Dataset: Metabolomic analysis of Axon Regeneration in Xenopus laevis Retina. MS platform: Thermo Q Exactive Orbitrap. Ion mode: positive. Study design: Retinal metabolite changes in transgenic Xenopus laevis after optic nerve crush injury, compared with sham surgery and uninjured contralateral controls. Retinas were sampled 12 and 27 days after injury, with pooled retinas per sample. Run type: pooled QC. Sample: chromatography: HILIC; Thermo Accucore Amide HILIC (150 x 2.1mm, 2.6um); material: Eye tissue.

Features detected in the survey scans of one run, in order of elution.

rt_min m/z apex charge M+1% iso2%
14.21 387.0862 7.5e4 - - -
14.21 403.1925 6.1e4 1 29 -
14.21 391.1924 6.1e4 - - -
14.21 372.2583 5.8e4 1 23 -
14.21 630.2672 5.7e4 1 40 -
14.21 560.4145 4.6e4 1 30 -
14.21 516.3884 4.3e4 1 27 -
14.21 408.2441 4.0e4 - - -
14.21 472.3623 4.0e4 1 32 -
14.21 322.1347 3.6e4 - - -
14.21 558.1816 3.6e4 - - -
14.21 309.2457 3.6e4 - - -
14.23 277.1134 3.7e5 1 20 -
14.23 298.3097 3.1e5 - - -
14.23 217.1042 2.4e5 - - -
14.23 105.0425 2.3e5 1 11 -
14.23 282.3149 2.1e5 - - -
14.23 256.2992 1.9e5 - - -
14.23 305.1563 1.9e5 1 13 -
14.23 279.0837 1.7e5 1 20 15
14.23 155.1442 1.7e5 - - -
14.23 274.1699 1.2e5 - - -
14.23 127.1229 1.2e5 - - -
14.23 167.1540 1.1e5 1 11 28
14.23 493.3123 7.1e4 1 35 -
14.23 155.1540 6.7e4 - - -
14.23 160.1329 6.4e4 - - -
14.23 581.3646 5.5e4 1 32 -
14.23 625.3907 5.3e4 - - -
14.23 301.0745 5.2e4 - - -
14.23 597.3386 5.2e4 1 38 -
14.23 226.9510 5.0e4 - - -
14.23 332.2115 4.9e4 - - -
14.23 553.3125 4.4e4 - - -
14.23 641.3647 4.4e4 1 40 -
14.23 321.1302 4.3e4 - - -
14.23 150.1275 4.2e4 - - -
14.23 409.1824 4.2e4 - - -
14.23 312.2889 3.8e4 - - -
14.23 685.3910 3.6e4 1 38 -
